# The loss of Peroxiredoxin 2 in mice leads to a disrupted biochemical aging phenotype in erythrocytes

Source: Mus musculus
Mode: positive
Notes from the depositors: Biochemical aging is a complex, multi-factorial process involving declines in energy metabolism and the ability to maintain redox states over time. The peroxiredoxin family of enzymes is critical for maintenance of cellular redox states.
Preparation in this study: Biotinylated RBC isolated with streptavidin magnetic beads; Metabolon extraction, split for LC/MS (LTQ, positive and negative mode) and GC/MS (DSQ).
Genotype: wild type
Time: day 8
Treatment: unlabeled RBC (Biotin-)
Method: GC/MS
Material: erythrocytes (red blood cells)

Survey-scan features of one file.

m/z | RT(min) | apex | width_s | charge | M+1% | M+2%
191.2 | 8.17 | 1.0e5 | 2 | - | - | -
193.2 | 8.18 | 6.2e4 | 1 | - | - | -
140.1 | 8.18 | 1.2e5 | 1 | - | - | -
190.7 | 8.19 | 9.3e4 | 2 | - | - | -
66.1 | 8.19 | 9.0e4 | 1 | - | - | -
95.5 | 8.20 | 6.2e4 | 3 | - | - | -
146.1 | 8.20 | 7.0e4 | 2 | - | - | -
314.2 | 8.22 | 8.5e4 | 2 | - | - | -
86.2 | 8.22 | 6.9e4 | 1 | - | - | -
280.9 | 8.22 | 8.7e4 | 1 | - | - | -
449.2 | 8.24 | 7.5e4 | 1 | - | - | -
447.2 | 8.24 | 6.3e4 | 1 | - | - | -
59.1 | 8.25 | 6.2e4 | 2 | - | - | -
116.9 | 8.26 | 6.5e4 | 2 | - | - | -
86.3 | 8.26 | 6.2e4 | 1 | - | - | -
209.1 | 8.26 | 7.5e4 | 4 | - | - | -
66.0 | 8.27 | 6.9e4 | 1 | - | - | -
145.8 | 8.27 | 6.6e4 | 2 | - | - | -
221.2 | 8.30 | 8.7e4 | 2 | - | - | -
263.3 | 8.30 | 1.5e5 | 1 | 1 | 30 | 20
86.1 | 8.30 | 8.6e4 | 2 | - | - | -
206.6 | 8.31 | 1.1e5 | 1 | - | - | -
281.2 | 8.32 | 1.0e5 | 4 | - | - | -
209.1 | 8.32 | 7.7e4 | 1 | - | - | -
146.4 | 8.35 | 8.0e4 | 2 | - | - | -
76.1 | 8.35 | 6.7e4 | 4 | - | - | -
148.0 | 8.35 | 6.9e4 | 3 | - | - | -
195.0 | 8.37 | 6.9e4 | 1 | - | - | -
96.2 | 8.37 | 6.7e4 | 3 | - | - | -
218.3 | 8.39 | 6.3e4 | 1 | - | - | -
115.1 | 8.39 | 2.8e5 | 1 | - | - | -
209.2 | 8.39 | 1.1e5 | 5 | 1 | 22 | -
74.2 | 8.39 | 9.0e4 | 2 | - | - | -
143.2 | 8.39 | 8.5e4 | 1 | - | - | -
59.1 | 8.39 | 7.6e4 | 1 | - | - | -
220.2 | 8.39 | 6.8e4 | 1 | - | - | -
100.1 | 8.40 | 7.1e4 | 1 | - | - | -
114.9 | 8.40 | 1.4e5 | 2 | - | - | -
133.1 | 8.42 | 8.5e4 | 3 | 1 | 17 | -
447.0 | 8.42 | 6.4e4 | 1 | - | - | -
146.8 | 8.43 | 2.0e5 | 2 | - | - | -
206.7 | 8.45 | 2.1e5 | 1 | - | - | -
96.0 | 8.45 | 8.2e4 | 1 | - | - | -
290.2 | 8.46 | 1.1e5 | 1 | - | - | -
221.2 | 8.47 | 6.8e4 | 2 | - | - | -
260.2 | 8.49 | 1.4e5 | 1 | 1 | 24 | -
72.2 | 8.49 | 1.3e5 | 3 | - | - | -
74.1 | 8.49 | 8.7e4 | 5 | - | - | -
129.1 | 8.51 | 1.2e5 | 1 | - | - | -
208.3 | 8.52 | 8.8e4 | 2 | - | - | -
214.2 | 8.52 | 7.9e4 | 1 | - | - | -
149.1 | 8.52 | 7.2e4 | 2 | - | - | -
299.1 | 8.52 | 1.2e5 | 1 | 1 | 22 | -
66.2 | 8.52 | 6.2e4 | 3 | - | - | -
115.1 | 8.53 | 6.7e4 | 2 | - | - | -
96.1 | 8.54 | 8.5e4 | 2 | - | - | -
147.4 | 8.54 | 2.8e5 | 1 | - | - | -
70.1 | 8.55 | 6.5e4 | 1 | - | - | -
68.8 | 8.57 | 8.6e4 | 2 | - | - | -
58.0 | 8.58 | 6.8e4 | 2 | - | - | -
86.0 | 8.59 | 8.3e4 | 2 | - | - | -
280.8 | 8.59 | 9.0e4 | 2 | - | - | -
206.2 | 8.60 | 8.8e4 | 3 | - | - | -
146.3 | 8.64 | 1.4e5 | 2 | - | - | -
209.1 | 8.64 | 7.8e4 | 8 | - | - | -
69.0 | 8.65 | 9.4e4 | 4 | - | - | -
74.0 | 8.66 | 9.0e4 | 9 | - | - | -
369.2 | 8.67 | 2.7e5 | 1 | 1 | 35 | -
299.1 | 8.67 | 1.7e5 | 2 | - | - | -
281.2 | 8.67 | 9.9e4 | 6 | - | - | -
133.1 | 8.67 | 9.8e4 | 6 | - | - | -
301.2 | 8.67 | 6.4e4 | 1 | - | - | -
217.1 | 8.67 | 2.0e5 | 1 | 1 | 16 | -
299.4 | 8.67 | 1.6e5 | 2 | - | - | -
298.7 | 8.67 | 1.0e5 | 2 | - | - | -
300.3 | 8.67 | 8.2e4 | 2 | - | - | -
225.1 | 8.67 | 6.3e4 | 2 | - | - | -
211.1 | 8.68 | 1.5e5 | 3 | - | - | -
191.1 | 8.68 | 9.8e4 | 2 | - | - | -
205.3 | 8.69 | 7.8e4 | 2 | - | - | -
212.2 | 8.69 | 1.3e5 | 1 | - | - | -
149.1 | 8.69 | 8.1e4 | 2 | - | - | -
210.1 | 8.70 | 6.5e4 | 4 | - | - | -
212.9 | 8.70 | 6.4e4 | 1 | - | - | -
86.2 | 8.70 | 6.3e4 | 2 | - | - | -
96.2 | 8.71 | 7.8e4 | 2 | - | - | -
76.1 | 8.71 | 6.6e4 | 2 | - | - | -
188.2 | 8.71 | 9.5e4 | 1 | - | - | -
74.1 | 8.71 | 8.4e4 | 2 | - | - | -
148.1 | 8.75 | 1.1e5 | 2 | - | - | -
146.4 | 8.75 | 8.7e4 | 1 | - | - | -
149.1 | 8.76 | 7.2e4 | 3 | - | - | -
133.1 | 8.76 | 8.2e4 | 2 | - | - | -
355.2 | 8.76 | 7.1e4 | 2 | - | - | -
72.4 | 8.77 | 1.1e5 | 2 | - | - | -
77.0 | 8.77 | 1.3e5 | 21 | - | - | -
299.0 | 8.79 | 6.3e4 | 3 | 1 | 22 | -
142.2 | 8.80 | 2.9e5 | 1 | - | - | -
70.0 | 8.80 | 1.9e5 | 1 | - | - | -
115.0 | 8.80 | 6.7e4 | 2 | - | - | -
